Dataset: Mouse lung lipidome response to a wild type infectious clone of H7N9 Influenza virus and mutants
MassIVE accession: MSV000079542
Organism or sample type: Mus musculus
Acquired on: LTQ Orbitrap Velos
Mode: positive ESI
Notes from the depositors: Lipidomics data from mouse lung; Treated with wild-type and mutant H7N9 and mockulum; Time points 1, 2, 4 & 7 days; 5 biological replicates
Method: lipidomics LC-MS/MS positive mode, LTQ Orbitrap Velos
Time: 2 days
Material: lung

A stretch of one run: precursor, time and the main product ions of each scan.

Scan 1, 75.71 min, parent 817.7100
(183.9753,999)
(799.7853,407)
(184.9959,164)
(798.9865,110)
(186.0395,68)
(800.7352,61)
(757.7917,56)
(781.6537,39)
(632.6915,29)
(759.7190,27)
(756.1650,19)
(742.6952,18)
(775.8646,17)
(761.4374,17)
(760.3466,15)
(741.5862,14)
(233.1058,14)
(774.6595,14)
(771.7034,14)
(613.5863,13)
(801.4689,13)
(700.6302,13)
(753.8856,13)
(758.6460,12)
(573.4255,12)
(602.5751,12)
(743.6053,12)
(687.5345,12)
(630.5681,11)
(239.1280,11)
(773.9088,11)
(785.6191,11)
(712.7421,10)
(723.7153,10)
(591.6465,10)

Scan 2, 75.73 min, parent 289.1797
(271.1309,999)
(229.0892,552)
(106.1434,480)
(272.1079,457)
(228.1745,139)
(253.1598,122)
(243.2677,109)
(149.1024,94)
(247.1113,94)
(191.0667,89)
(219.2024,82)
(205.1530,80)
(227.1705,79)
(245.1923,77)
(233.1756,72)
(120.9908,71)
(213.1905,65)
(161.1476,65)
(244.1552,62)
(183.1092,60)
(215.1761,53)
(230.0980,52)
(217.2652,46)
(151.1739,45)
(248.2292,44)
(261.1967,43)
(123.1028,42)
(177.0486,42)
(135.1151,40)
(175.1001,39)
(187.1292,38)
(195.0373,35)
(246.2321,34)
(165.1727,32)
(154.1746,30)
(254.2159,30)

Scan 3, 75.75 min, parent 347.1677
(329.2036,999)
(330.2256,345)
(237.1108,238)
(287.1892,171)
(305.1276,168)
(311.1407,109)
(123.1330,105)
(289.2071,97)
(301.1622,93)
(219.0753,75)
(302.2331,71)
(319.3072,65)
(177.1310,64)
(296.3052,61)
(291.1753,54)
(249.1437,50)
(121.0695,49)
(101.1265,49)
(207.1591,49)
(201.1402,45)
(269.2015,44)
(277.1336,44)
(235.0659,43)
(273.2059,41)
(127.1554,39)
(191.2052,38)
(331.0510,37)
(284.2335,35)
(149.1490,34)
(269.9003,33)
(209.2224,33)
(275.9813,32)
(189.1062,32)
(285.1888,32)
(175.0520,31)
(265.2323,30)

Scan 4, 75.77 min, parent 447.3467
(289.0418,999)
(141.0314,689)
(307.2248,285)
(99.1080,150)
(148.9681,54)
(431.0627,20)
(167.0356,13)
(429.5095,11)

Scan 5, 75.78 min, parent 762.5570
(100.1123,999)
(184.0733,860)
(551.3282,145)
(607.3911,103)
(495.2657,85)
(663.4540,30)
(185.0771,27)
(124.9999,17)
(186.0777,11)

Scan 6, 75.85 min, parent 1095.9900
(1078.9932,999)
(1078.1405,560)
(1077.4338,218)
(794.7803,202)
(822.8833,164)
(1060.2384,124)
(1036.1196,123)
(538.5642,101)
(793.8241,84)
(1080.0665,81)
(537.5368,75)
(928.9950,70)
(698.8145,69)
(657.7241,51)
(632.8163,44)
(604.6252,43)
(686.7001,40)
(954.9624,38)
(387.2923,37)
(1053.4463,36)
(1061.3903,36)
(1037.3217,33)
(928.0651,32)
(1031.9412,32)
(425.4382,31)
(981.2374,30)
(1086.6141,30)
(449.1143,29)
(731.1898,29)
(795.4536,29)
(1008.3729,28)
(1020.1265,27)
(1065.9153,26)
(264.0666,26)
(777.8933,26)
(267.3003,25)

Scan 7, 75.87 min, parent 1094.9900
(1078.1774,999)
(1077.5011,804)
(793.7209,403)
(537.4948,219)
(821.8450,213)
(1076.4734,175)
(603.5919,148)
(1059.1945,83)
(347.3608,77)
(1035.1759,75)
(927.9713,53)
(953.8799,52)
(669.7554,52)
(1043.9941,46)
(631.6244,46)
(941.9534,43)
(1079.3098,40)
(683.6659,38)
(1063.1024,35)
(1060.1990,32)
(691.9988,32)
(553.3990,30)
(998.8690,27)
(659.6931,27)
(1020.1265,26)
(619.5953,25)
(965.8859,23)
(379.3349,23)
(417.4180,22)
(685.6815,22)
(1065.0323,22)
(528.2819,22)
(963.8823,22)
(902.0907,21)
(1053.3955,21)
(672.2371,21)

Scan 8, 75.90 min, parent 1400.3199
(1383.4366,999)
(1382.6147,900)
(1148.0703,331)
(1365.3387,275)
(1028.0227,261)
(1384.9216,256)
(1146.5826,253)
(1354.6719,246)
(351.3549,225)
(1364.1340,218)
(917.7461,216)
(816.8192,185)
(1340.7549,183)
(1058.9066,182)
(551.5933,172)
(1128.2721,172)
(927.8632,169)
(854.8867,166)
(504.7107,166)
(761.6962,153)
(1023.0770,152)
(1191.3097,139)
(1248.5858,139)
(1103.1589,137)
(559.5466,136)
(301.1716,122)
(323.3541,118)
(684.8453,111)
(823.6439,101)
(715.7305,101)
(517.4572,99)
(314.0474,92)
(795.6539,81)
(623.1129,81)
(528.7916,80)
(767.8126,76)

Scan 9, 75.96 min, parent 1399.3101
(1382.4769,999)
(1381.4353,476)
(1146.0804,241)
(1087.2861,177)
(338.3127,170)
(1358.8798,150)
(551.5583,135)
(435.4330,124)
(1146.8885,122)
(1345.6251,116)
(753.7708,115)
(1023.9718,109)
(1067.8812,106)
(755.9401,95)
(1339.3007,90)
(1258.5363,86)
(391.3759,85)
(1341.7527,85)
(697.7498,84)
(1162.2163,83)
(759.7611,81)
(1094.2963,81)
(996.2292,77)
(1327.4673,73)
(1363.7976,68)
(1103.9568,68)
(1049.0917,68)
(909.8788,65)
(988.8700,63)
(903.8689,60)
(874.1376,59)
(1178.2179,56)
(507.5251,55)
(427.3862,55)
(315.2770,50)
(887.9274,49)

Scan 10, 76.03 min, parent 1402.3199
(1342.5471,999)
(1384.5831,608)
(1344.7377,582)
(1372.6691,447)
(1260.4037,360)
(1234.4991,343)
(1284.2656,318)
(1117.8950,275)
(820.7369,257)
(1385.3372,233)
(1366.5737,223)
(614.7716,188)
(1313.8242,155)
(466.5025,139)
(1353.6761,109)
(437.3974,81)
(1040.9243,73)

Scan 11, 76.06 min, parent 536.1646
(299.0620,999)
(281.0514,759)
(149.0449,574)
(415.0370,389)
(344.9765,261)
(359.0288,167)
(167.0555,132)
(100.1123,130)
(223.0636,111)
(221.0842,111)
(417.8570,100)
(341.0184,96)
(326.9654,67)
(476.8708,65)
(239.0948,62)
(147.0658,47)
(225.0430,46)
(358.8444,32)
(320.9207,31)
(355.0693,22)
(322.9156,17)
(109.1014,17)
(302.9081,14)
(95.0857,13)
(399.0067,12)
(297.0852,10)

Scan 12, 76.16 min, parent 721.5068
(184.0733,999)
(185.0771,153)
(100.1122,108)
(605.3783,52)
(501.1651,45)
(544.5375,43)
(174.9919,43)
(335.2773,42)
(464.7224,40)
(434.4206,39)
(276.0782,38)
(354.2903,37)

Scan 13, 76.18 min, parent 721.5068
(703.6858,999)
(661.5548,702)
(183.9949,401)
(703.0333,287)
(676.6453,246)
(663.5930,244)
(704.5588,215)
(627.5354,161)
(591.4399,113)
(493.3210,109)
(589.6061,94)
(575.4371,87)
(633.7744,87)
(537.5254,78)
(475.4205,76)
(339.1500,69)
(677.3718,69)
(685.6815,67)
(614.5364,67)
(712.3669,67)
(283.2410,67)
(488.8122,65)
(629.5847,64)
(623.5675,63)
(255.1664,58)
(701.5983,57)
(533.3884,56)
(649.7146,54)
(527.2971,54)
(315.1383,51)
(645.4958,50)
(602.9635,49)
(679.6909,47)
(622.6913,47)
(382.7883,47)
(686.5991,46)

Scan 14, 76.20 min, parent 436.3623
(391.2482,999)
(100.0894,962)
(418.3186,297)
(419.3001,116)
(324.8774,74)
(322.9195,55)
(324.0748,45)
(337.1930,44)
(400.4418,42)
(378.2375,39)
(113.1181,32)
(380.2584,29)
(392.0865,29)
(379.4174,27)
(376.2584,27)
(175.1070,26)
(377.2632,24)
(394.3114,24)
(373.2000,20)
(306.2044,19)
(401.2132,18)
(389.2594,17)
(309.3273,16)
(123.0727,15)
(349.2448,15)
(325.9290,15)
(292.1862,15)
(278.1502,14)
(305.1594,14)
(381.3228,13)
(111.1172,13)
(151.0488,12)
(307.1434,12)
(102.9939,12)
(393.3291,12)
(97.0940,11)

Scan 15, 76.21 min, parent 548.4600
(100.1124,999)
(101.1156,146)
(306.1436,43)
(123.0799,39)
(123.1171,33)
(97.0651,33)
(109.1016,22)
(443.1027,21)
(544.6115,19)
(486.2132,19)
(488.1196,19)
(201.8870,19)
(469.9155,19)
(199.0542,18)
(230.8476,17)
(129.1542,16)

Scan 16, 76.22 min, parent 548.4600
(530.4379,999)
(449.3964,656)
(531.4368,402)
(513.3329,193)
(448.4004,191)
(306.1838,180)
(490.4488,164)
(418.2861,142)
(488.3378,134)
(475.4023,113)
(529.7914,95)
(503.3484,93)
(417.2619,84)
(540.1417,76)
(493.3177,69)
(305.1586,67)
(473.2669,55)
(447.4467,54)
(512.4344,54)
(307.1107,50)
(491.4008,50)
(461.1709,46)
(398.3616,42)
(432.3500,40)
(265.3007,38)
(460.3358,38)
(476.4017,37)
(348.3064,36)
(375.2103,35)
(485.4535,32)
(154.9747,32)
(486.4650,31)
(309.2571,30)
(361.4132,30)
(261.1480,30)
(151.1580,30)

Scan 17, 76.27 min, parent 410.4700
(392.3490,999)
(393.3040,507)
(350.3378,304)
(100.0963,267)
(217.0172,144)
(311.2453,139)
(352.2895,130)
(374.3384,119)
(369.1969,97)
(222.2138,79)
(375.3354,78)
(123.0644,61)
(351.1604,54)
(164.1728,50)
(366.2974,50)
(368.2668,50)
(353.2326,49)
(365.3409,48)
(295.1730,47)
(298.1709,47)
(281.2534,45)
(252.1964,44)
(121.0935,43)
(280.2589,43)
(309.0964,41)
(333.3163,39)
(337.2768,37)

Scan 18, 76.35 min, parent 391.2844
(148.9634,999)
(279.1102,969)
(113.0851,321)
(166.9799,228)
(261.0856,209)
(373.2757,116)
(260.1111,32)
(233.2158,27)
(374.2266,22)
(251.0199,20)
(333.3245,18)
(289.1542,18)
(279.9121,17)
(355.3690,13)
(331.1895,12)
(123.0853,11)
(345.2643,11)

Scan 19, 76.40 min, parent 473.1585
(195.0360,999)
(237.0830,397)
(116.9682,184)
(417.2195,90)
(103.0755,78)
(361.1568,51)
(100.1121,49)
(422.9707,15)
(134.9794,13)
(109.1016,13)
(407.1229,12)
(385.9991,11)
(101.1161,11)
(412.9112,11)

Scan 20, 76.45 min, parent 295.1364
(277.1760,999)
(237.0524,708)
(235.1821,162)
(123.0808,122)
(278.1132,108)
(259.2951,95)
(137.1464,87)
(149.1467,87)
(221.1839,75)
(253.1396,66)
(183.1858,64)
(249.2991,60)
(159.1967,49)
(239.2884,48)
(151.1699,45)
(267.2914,43)
(157.1379,43)
(207.0549,41)
(179.1223,39)
(99.0788,34)
(165.1063,34)
(109.0281,30)
(135.1213,29)
(197.1807,29)
(193.1765,29)
(195.1324,29)
(217.2171,27)
(238.1365,27)
(163.0729,25)
(141.1807,22)
(180.1151,21)
(219.2704,20)
(201.1247,20)
(223.1848,19)
(231.1679,19)
(251.2379,19)

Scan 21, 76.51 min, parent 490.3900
(391.2550,999)
(472.3253,802)
(473.2830,400)
(445.3031,261)
(455.3258,154)
(430.0761,134)
(432.3344,112)
(454.3578,88)
(474.0451,70)
(448.4770,70)
(433.2480,60)
(402.1770,57)
(431.2895,55)
(437.3573,55)
(123.0865,53)
(427.3115,51)
(413.2573,49)
(416.2825,46)
(481.9875,45)
(415.1936,45)
(283.1631,44)
(462.4489,39)
(151.0152,39)
(139.0502,36)
(447.2783,36)
(395.4306,33)
(149.0538,33)
(435.2082,32)
(460.4313,31)
(443.3601,31)
(307.2876,31)
(444.4753,31)
(401.3498,30)
(297.2109,29)
(137.0601,29)
(194.9931,29)

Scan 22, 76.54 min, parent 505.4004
(487.3188,999)
(488.3920,242)
(447.3578,95)
(445.2155,92)
(496.9952,88)
(406.2980,67)
(459.4409,62)
(448.4048,60)
(461.5161,54)
(431.5154,46)
(332.2564,44)
(469.5465,44)
(283.1679,40)
(343.0534,40)
(123.0774,38)
(460.3153,36)
(417.1432,35)
(296.0122,34)
(239.1389,33)
(446.4040,32)
(476.3159,32)
(311.1971,32)
(403.3034,32)
(426.8795,30)
(429.3027,30)
(470.3862,29)
(388.2821,29)
(195.0841,27)
(165.2044,27)
(463.3025,26)
(410.2074,26)
(191.0649,25)
(387.0785,25)
(361.3608,25)
(281.1073,25)
(174.2030,25)

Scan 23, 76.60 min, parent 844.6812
(183.9378,999)
(826.6794,337)
(827.7893,119)
(547.4072,41)
(659.6764,31)
(784.7772,28)
(786.6964,28)
(756.6458,27)
(783.0073,24)
(599.5952,23)
(703.7745,21)
(573.5420,20)
(606.6025,19)
(549.6392,19)
(798.7339,19)
(580.4931,18)
(816.7826,18)
(742.6907,18)
(815.9083,16)
(781.7507,16)
(704.6749,16)
(562.6168,15)
(808.9077,15)
(812.9086,13)
(182.1999,13)
(785.5984,12)
(602.0056,12)
(809.7351,11)
(745.6571,11)
(571.4293,11)
(700.5526,10)

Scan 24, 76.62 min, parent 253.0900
(211.0270,999)
(235.1764,562)
(195.0724,201)
(193.0749,159)
(217.1758,113)
(169.0656,83)
(207.1542,50)
(225.2749,42)
(197.2223,40)
(210.1647,35)
(151.0865,35)
(179.1667,33)
(175.1104,31)
(236.2178,30)
(177.1573,28)
(123.1233,26)
(125.1538,23)
(149.1296,20)
(183.2152,19)
(109.1151,19)
(157.1965,17)
(165.1100,17)
(189.1698,16)
(133.0562,13)
(209.2484,13)
(181.2200,13)
(111.1333,13)
(137.1403,13)
(135.1796,12)
(191.2268,11)
(153.1799,11)
(121.1242,10)

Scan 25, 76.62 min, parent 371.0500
(195.0362,999)
(116.9683,137)
(310.9974,111)
(329.0080,107)
(268.9503,82)
(371.0551,61)
(353.0442,43)
(106.0865,25)
(159.0150,23)
(118.9840,20)
(192.8975,18)
(252.9552,16)
(161.0307,15)
(295.0018,14)
(237.0834,13)

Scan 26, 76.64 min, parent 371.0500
(328.9802,999)
(259.1078,839)
(353.1651,508)
(355.0432,414)
(128.9112,273)
(241.0938,240)
(146.9554,238)
(194.9699,206)
(311.1454,143)
(352.1857,142)
(294.9673,99)
(100.1364,65)
(111.0047,59)
(354.2160,55)
(203.1374,47)
(328.1666,45)
(160.9541,40)
(325.3788,33)
(313.1665,32)
(237.0014,29)
(312.1651,29)
(315.1943,27)
(252.9484,23)
(296.2579,23)
(283.2377,23)
(101.1094,21)
(239.0802,21)
(309.3127,20)
(227.1641,20)
(335.2504,20)
(287.1187,20)
(260.1943,20)
(249.2571,19)
(271.1013,19)
(327.2880,19)
(314.1766,17)

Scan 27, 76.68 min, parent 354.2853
(103.0459,999)
(175.0459,725)
(337.1985,287)
(336.3600,79)
(335.2694,19)
(100.1229,17)

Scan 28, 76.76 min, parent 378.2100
(360.2786,999)
(361.2325,524)
(100.0952,232)
(343.2498,190)
(359.4421,153)
(318.2621,138)
(320.2232,138)
(111.0849,123)
(123.0964,107)
(331.9911,107)
(333.0886,106)
(248.1414,91)
(140.9581,89)
(99.1182,87)
(342.2836,81)
(113.1268,78)
(300.9239,76)
(155.1168,75)
(315.0211,73)
(149.1659,66)
(114.9582,63)
(319.2326,60)
(321.2811,60)
(334.0532,56)
(222.1437,55)
(183.1686,55)
(165.1374,50)
(362.1709,50)
(142.1875,50)
(157.1194,50)
(335.3644,49)
(316.8515,48)
(304.1878,47)
(137.0864,46)
(344.3139,46)
(83.0777,44)

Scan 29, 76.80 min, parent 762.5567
(100.1124,999)
(184.0735,819)
(551.3284,146)
(607.3919,105)
(495.2661,78)
(185.0771,27)
(663.4542,27)
(125.0000,20)
(186.0785,11)

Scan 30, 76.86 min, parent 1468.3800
(1450.4296,999)
(1451.5201,391)
(1281.1583,378)
(1408.7183,320)
(1411.5137,292)
(1055.2756,273)
(1240.0054,227)
(764.9792,175)
(829.7406,164)
(374.1778,145)
(917.2189,137)
(1398.2705,131)
(845.5718,115)
(1369.0439,112)
(734.7120,110)
(509.4644,100)
(1426.6980,59)
(305.0107,55)

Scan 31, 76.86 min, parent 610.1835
(355.0701,999)
(285.0099,505)
(221.0844,352)
(299.0620,265)
(149.0450,233)
(281.0514,195)
(239.0951,158)
(400.9848,147)
(100.1123,96)
(415.0363,82)
(344.9755,81)
(418.9956,81)
(266.9991,65)
(283.2631,61)
(167.0553,51)
(225.0426,36)
(268.9794,24)
(147.0654,23)
(326.9665,22)
(359.0312,17)
(339.0366,15)
(489.0582,14)
(341.0175,14)
(311.2925,14)
(95.0856,11)

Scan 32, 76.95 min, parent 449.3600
(290.1008,999)
(291.1011,939)
(141.0285,728)
(431.3238,627)
(142.0435,521)
(289.0816,370)
(308.2028,274)
(309.1830,266)
(99.0430,217)
(143.0757,152)
(389.4346,133)
(433.1622,82)
(413.4450,79)
(432.3970,73)
(391.2315,72)
(307.3430,65)
(149.0067,65)
(407.4133,44)
(150.0462,41)
(430.3555,37)
(123.0869,36)
(375.3658,34)
(390.2655,32)
(403.1965,31)
(361.3687,30)
(151.0498,29)
(377.3961,28)
(406.7346,28)
(421.4179,27)
(393.3916,24)
(237.1155,24)
(275.1242,24)
(345.2262,23)
(351.3468,23)
(319.1858,23)
(333.2991,21)

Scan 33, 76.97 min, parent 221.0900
(221.0880,999)
(118.9839,782)
(161.0307,505)
(179.0414,169)
(104.9682,87)
(116.9683,59)
(132.9995,49)
(102.9526,32)
(136.9945,18)
(90.9525,17)
(175.1118,10)
(161.0959,9)
(179.1057,9)
(160.9263,9)
(203.1797,8)

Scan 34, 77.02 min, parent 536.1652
(299.0621,999)
(281.0514,779)
(149.0450,555)
(415.0370,435)
(344.9765,221)
(359.0291,154)
(167.0554,131)
(417.8573,120)
(476.8708,118)
(100.1123,116)
(221.0843,112)
(223.0636,110)
(341.0180,95)
(326.9656,77)
(239.0946,57)
(147.0657,49)
(358.8448,42)
(225.0432,27)
(451.8617,25)
(320.9203,22)
(297.0833,21)
(503.1120,20)
(355.0721,19)
(302.9088,17)
(322.9149,15)
(283.0327,13)
(434.8620,13)
(95.0861,12)
(433.8476,10)

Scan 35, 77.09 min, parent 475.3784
(419.2176,999)
(457.3318,735)
(289.1326,282)
(317.2038,205)
(303.1898,182)
(458.3782,177)
(141.1601,154)
(169.2138,146)
(155.1216,133)
(335.1721,128)
(363.2598,126)
(415.3582,119)
(307.2021,90)
(238.1123,90)
(99.0705,89)
(239.0721,85)
(439.2928,82)
(321.2436,81)
(429.4350,73)
(387.3406,71)
(149.0351,69)
(113.1142,67)
(237.0739,65)
(85.1192,64)
(401.3334,62)
(417.3751,60)
(433.3762,59)
(361.1427,50)
(345.2632,42)
(191.1978,41)
(416.2655,38)
(359.2865,37)
(195.1888,35)
(390.4424,33)
(412.3257,32)
(127.1108,32)

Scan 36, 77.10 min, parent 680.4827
(100.1122,999)
(606.3788,924)
(550.3167,738)
(662.4395,303)
(549.3115,224)
(494.2532,203)
(496.2684,124)
(605.3784,115)
(568.3261,81)
(493.2444,78)
(670.8397,66)
(195.0266,64)
(476.7503,63)
(650.1533,60)
(346.2076,59)
(478.8971,58)
(93.9012,55)
(335.7046,55)

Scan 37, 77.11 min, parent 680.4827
(662.5283,999)
(624.4711,345)
(663.5135,316)
(620.5596,87)
(622.5056,78)
(606.3572,63)
(608.4569,60)
(568.4788,58)
(645.4936,52)
(661.8666,49)
(436.3969,47)
(623.5346,46)
(635.4865,45)
(617.6418,44)
(586.5527,42)
(644.7536,38)
(577.5463,37)
(604.6064,37)
(552.6647,34)
(607.2371,33)
(627.3286,31)
(550.4460,30)
(581.6031,27)
(634.4639,25)
(671.8133,24)
(296.2850,24)
(649.7657,24)
(619.6124,22)
(609.6230,22)
(563.5278,21)
(223.1929,21)
(599.7962,21)
(564.9010,21)
(538.5321,20)
(636.5406,19)
(638.1132,19)

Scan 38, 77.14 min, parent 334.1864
(317.1297,999)
(316.1908,947)
(115.1149,384)
(113.0165,383)
(109.1238,313)
(171.0087,312)
(101.0288,270)
(169.1428,256)
(123.0645,223)
(149.0621,221)
(274.1932,216)
(111.1051,188)
(204.2188,153)
(99.0962,151)
(166.9819,130)
(276.1387,130)
(238.9069,116)
(179.1093,107)
(299.3662,104)
(292.1375,102)
(153.1419,101)
(289.1836,94)
(191.0924,92)
(139.1503,92)
(199.2425,87)
(131.0615,85)
(213.2008,85)
(141.1072,83)
(95.0442,78)
(271.2013,77)
(155.0562,76)
(137.1014,75)
(257.2104,74)
(181.1337,74)
(145.1211,73)
(291.2812,71)

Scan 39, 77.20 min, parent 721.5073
(703.6689,999)
(661.5586,688)
(184.0327,330)
(703.0243,322)
(704.7166,270)
(647.5599,181)
(663.6289,166)
(685.6566,137)
(633.6857,94)
(533.4443,90)
(659.7382,83)
(559.2732,81)
(689.6425,75)
(692.8035,72)
(627.6743,71)
(469.4067,68)
(359.4172,68)
(517.4801,67)
(609.4974,67)
(678.9648,60)
(607.5745,60)
(551.6315,58)
(452.5558,58)
(658.6317,56)
(629.2344,56)
(664.5845,56)
(391.4152,54)
(497.4988,54)
(547.5480,53)
(640.7787,52)
(423.3564,51)
(665.5198,51)
(593.4890,50)
(531.3091,48)
(589.4084,46)
(563.4702,45)

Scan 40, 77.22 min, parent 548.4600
(100.1122,999)
(101.1155,151)
(109.1021,40)
(305.1400,39)
(306.1419,30)
(384.0050,27)
(127.8718,27)
(530.4903,27)
(190.7871,25)
(94.0134,24)
(176.0783,23)
(128.1073,22)
(234.0921,22)
(125.0185,22)
(280.9663,21)
